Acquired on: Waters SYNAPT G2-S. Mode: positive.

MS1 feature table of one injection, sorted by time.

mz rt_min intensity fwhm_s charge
165.102 12.80 3.5e2 125 -
421.227 12.80 3.0e2 44 -
382.315 12.80 3.0e2 44 -
231.251 12.80 2.7e2 87 -
489.194 12.80 2.5e2 20 -
149.022 12.80 1.8e2 41 -
138.103 12.86 1.2e3 153 -
216.128 12.86 6.4e2 72 -
259.151 12.86 3.8e2 23 -
261.131 12.94 1.0e3 253 -
315.177 12.94 1.0e3 244 -
271.151 12.94 1.0e3 175 -
331.208 12.94 7.9e2 76 -
230.146 12.94 7.9e2 36 -
845.702 12.94 4.5e2 32 -
114.067 12.94 4.3e2 56 -
318.121 12.94 4.3e2 28 -
536.163 12.94 3.0e2 40 -
353.208 12.94 3.0e2 79 -
137.071 12.94 2.8e2 24 -
181.118 12.94 2.7e2 23 -
139.087 13.00 4.6e2 87 -
134.097 13.00 3.2e2 168 -
337.232 13.00 2.6e2 23 -
166.098 13.07 7.8e2 229 -
313.162 13.07 4.3e2 56 -
191.129 13.07 3.8e2 28 -
149.107 13.07 3.4e2 44 -
343.173 13.07 3.4e2 64 -
405.172 13.13 9.4e2 17 -
112.896 13.13 7.2e2 96 -
605.297 13.13 4.2e2 21 -
831.673 13.13 4.0e2 40 -
361.241 13.13 3.3e2 56 -
536.976 13.13 3.0e2 24 -
426.827 13.13 2.9e2 89 -
165.113 13.21 2.0e3 28 -
436.857 13.21 1.7e3 15 -
248.871 13.21 1.2e3 76 -
478.834 13.21 1.2e3 15 -
750.781 13.21 1.2e3 15 -
546.821 13.21 1.1e3 15 -
463.876 13.21 1.0e3 15 -
234.894 13.21 9.8e2 32 -
756.390 13.21 8.9e2 24 -
834.743 13.21 8.4e2 20 -
708.801 13.21 7.7e2 25 -
384.844 13.21 7.6e2 28 -
123.941 13.21 7.6e2 35 -
107.967 13.21 7.1e2 33 -
452.832 13.21 7.0e2 43 -
520.818 13.21 6.6e2 20 -
740.751 13.21 6.0e2 20 -
395.888 13.21 6.0e2 20 -
139.915 13.21 5.2e2 24 -
698.773 13.21 5.0e2 40 -
218.919 13.21 4.8e2 24 -
454.829 13.21 4.7e2 32 -
386.842 13.21 4.6e2 40 -
705.524 13.21 4.4e2 28 -
749.444 13.21 4.0e2 24 -
561.604 13.21 3.6e2 20 -
598.833 13.27 2.0e3 12 -
666.820 13.27 1.9e3 12 -
530.847 13.27 1.6e3 15 -
216.923 13.27 1.5e3 25 -
776.794 13.27 1.5e3 12 -
352.897 13.27 1.4e3 20 -
274.873 13.27 1.3e3 15 -
326.885 13.27 1.3e3 20 -
724.778 13.27 1.3e3 12 -
146.981 13.27 1.2e3 68 -
640.817 13.27 1.2e3 15 -
244.924 13.27 1.1e3 15 -
190.911 13.27 1.1e3 15 -
682.796 13.27 9.0e2 15 -
734.372 13.27 8.9e2 17 -
380.897 13.27 8.8e2 12 -
504.844 13.27 8.4e2 20 -
410.849 13.27 8.3e2 28 -
808.740 13.27 7.5e2 24 -
260.899 13.27 7.0e2 15 -
726.779 13.27 6.9e2 24 -
683.405 13.27 6.9e2 17 -
599.848 13.27 6.8e2 20 -
588.805 13.27 6.5e2 20 -
370.867 13.27 6.4e2 32 -
614.809 13.27 6.1e2 15 -
290.074 13.27 5.4e2 28 -
134.071 13.27 5.3e2 40 -
250.867 13.27 5.2e2 51 -
130.066 13.27 5.0e2 253 -
396.873 13.27 4.6e2 24 -
672.766 13.27 4.6e2 40 -
150.128 13.27 4.5e2 191 -
683.808 13.27 4.2e2 20 -
574.829 13.27 4.0e2 28 -
630.788 13.27 3.6e2 15 -
836.746 13.27 3.1e2 40 -
122.965 13.47 1.8e3 16 -
133.064 13.47 1.3e3 16 -
115.980 13.47 5.6e2 39 -
258.862 13.47 3.7e2 44 -
110.977 13.47 3.3e2 20 -
156.890 13.55 1.8e3 16 -
197.916 13.55 1.6e3 16 -
241.884 13.55 1.6e3 20 -
213.889 13.55 1.3e3 16 -
185.885 13.55 6.3e2 16 -
111.969 13.60 1.2e3 44 -
116.975 13.60 8.3e2 41 -
127.980 13.60 4.2e2 47 -
139.964 13.60 3.9e2 56 -
221.895 13.60 3.4e2 32 -
260.885 13.60 1.8e2 20 -
100.933 13.68 5.4e2 20 -
193.930 13.68 4.7e2 28 -
154.991 13.68 3.1e2 31 -
246.861 13.68 3.0e2 41 -
134.943 13.68 2.5e2 52 -
293.860 13.68 2.1e2 28 -
211.895 13.68 1.7e2 20 -
135.992 13.74 9.8e2 36 -
192.922 13.74 7.8e2 39 -
219.897 13.74 7.6e2 47 -
210.940 13.74 5.8e2 51 -
136.463 13.74 4.9e2 28 -
155.960 13.74 3.6e2 32 -
128.951 13.74 3.5e2 59 -
347.817 13.74 3.3e2 28 -
151.944 13.74 3.3e2 31 -
325.867 13.74 3.1e2 20 -
321.888 13.74 2.9e2 31 -
231.889 13.74 2.5e2 55 -
273.854 13.74 2.2e2 28 -
101.940 13.80 1.2e3 39 -
258.886 13.80 8.2e2 47 -
217.860 13.80 5.9e2 43 -
263.870 13.80 4.1e2 67 -
131.974 13.80 3.7e2 47 -
182.933 13.80 3.6e2 44 -
160.964 13.80 3.2e2 41 -
178.909 13.80 2.9e2 39 -
305.866 13.80 2.9e2 24 -
115.940 13.80 2.8e2 59 -
408.855 13.80 2.8e2 28 -
172.408 13.80 2.2e2 47 -
131.951 13.87 1.9e3 59 -
234.862 13.87 1.0e3 59 -
453.785 13.87 5.7e2 20 -
172.862 13.87 4.8e2 59 -
295.837 13.87 4.7e2 28 -
240.391 13.87 4.6e2 35 -
196.409 13.87 4.1e2 35 -
173.870 13.87 4.1e2 20 -
110.961 13.87 4.0e2 60 -
216.933 13.87 4.0e2 20 -
146.952 13.87 3.3e2 24 -
112.977 13.87 3.1e2 35 -
293.853 13.87 2.9e2 36 -
169.913 13.87 2.9e2 55 -
342.183 13.87 2.9e2 52 -
171.943 13.87 2.8e2 24 -
198.399 13.87 2.2e2 23 -
169.955 13.87 1.8e2 28 -
201.403 13.87 1.7e2 16 -
262.857 13.93 1.8e3 44 1
275.888 13.93 1.3e3 43 -
247.892 13.93 1.1e3 55 -
188.938 13.93 1.1e3 60 -
411.756 13.93 1.0e3 39 1
303.884 13.93 8.2e2 28 -
173.931 13.93 6.6e2 36 -
185.927 13.93 5.0e2 39 -
127.973 13.93 5.0e2 47 -
348.886 13.93 4.6e2 28 -
322.889 13.93 3.7e2 55 -
112.979 13.93 3.5e2 36 -
210.409 13.93 3.2e2 28 -
140.972 13.93 3.2e2 39 -
204.949 13.93 2.6e2 68 -
249.396 13.93 2.6e2 24 -
280.096 13.93 2.4e2 47 -
240.886 13.93 2.3e2 36 -
264.345 13.93 2.2e2 35 -
196.885 13.93 1.4e2 23 -
191.984 13.93 1.3e2 28 -
149.957 14.01 4.0e2 24 -
211.928 14.01 3.9e2 31 -
248.906 14.01 3.8e2 32 -
187.405 14.01 3.0e2 39 -
284.849 14.01 2.1e2 35 -
129.956 14.01 1.7e2 36 -
174.877 14.01 1.7e2 32 -
191.931 14.07 1.0e3 24 -
193.950 14.07 5.0e2 16 -
226.394 14.07 4.4e2 52 -
194.938 14.07 3.4e2 64 -
185.895 14.07 3.0e2 32 -
464.739 14.07 2.7e2 36 -
227.938 14.07 2.4e2 36 -
156.965 14.07 2.4e2 55 -
180.919 14.07 2.4e2 39 -
179.990 14.07 2.3e2 28 -
255.946 14.07 2.3e2 28 -
440.821 14.07 2.1e2 36 -
183.922 14.07 2.0e2 28 -
251.870 14.07 1.9e2 36 -
274.890 14.07 1.9e2 28 -
132.903 14.07 1.8e2 36 -
192.936 14.14 5.3e2 24 -
273.889 14.14 5.1e2 51 -
317.853 14.14 4.3e2 28 -
238.935 14.14 3.2e2 35 -
277.869 14.14 2.1e2 28 -
325.872 14.14 1.9e2 39 -
177.901 14.20 5.5e2 55 -
193.933 14.20 4.6e2 51 -
223.960 14.20 2.7e2 44 -
157.964 14.20 2.6e2 28 -
174.128 14.20 2.2e2 36 -
288.861 14.20 1.8e2 36 -
335.857 14.20 1.6e2 36 -
489.734 14.20 1.5e2 44 -
409.762 14.26 3.5e2 23 -
216.931 14.26 3.3e2 44 -
280.869 14.26 3.0e2 36 -
308.863 14.26 2.8e2 60 -
369.829 14.26 2.4e2 36 -
267.372 14.26 1.8e2 28 -
225.912 14.26 1.5e2 28 -
192.930 14.34 6.4e2 47 -
273.886 14.34 3.9e2 31 -
321.883 14.34 3.6e2 31 -
235.871 14.34 3.3e2 47 -
311.836 14.34 3.1e2 43 -
296.902 14.34 3.1e2 31 -
312.840 14.34 2.3e2 43 -
373.813 14.34 1.7e2 34 -
189.937 14.39 2.3e2 44 -
144.983 14.39 2.2e2 28 -
192.913 14.39 2.1e2 24 -
309.858 14.47 2.8e2 39 -
170.097 14.60 4.0e2 24 -
386.837 14.66 2.5e2 24 -
211.938 14.72 1.4e2 44 -
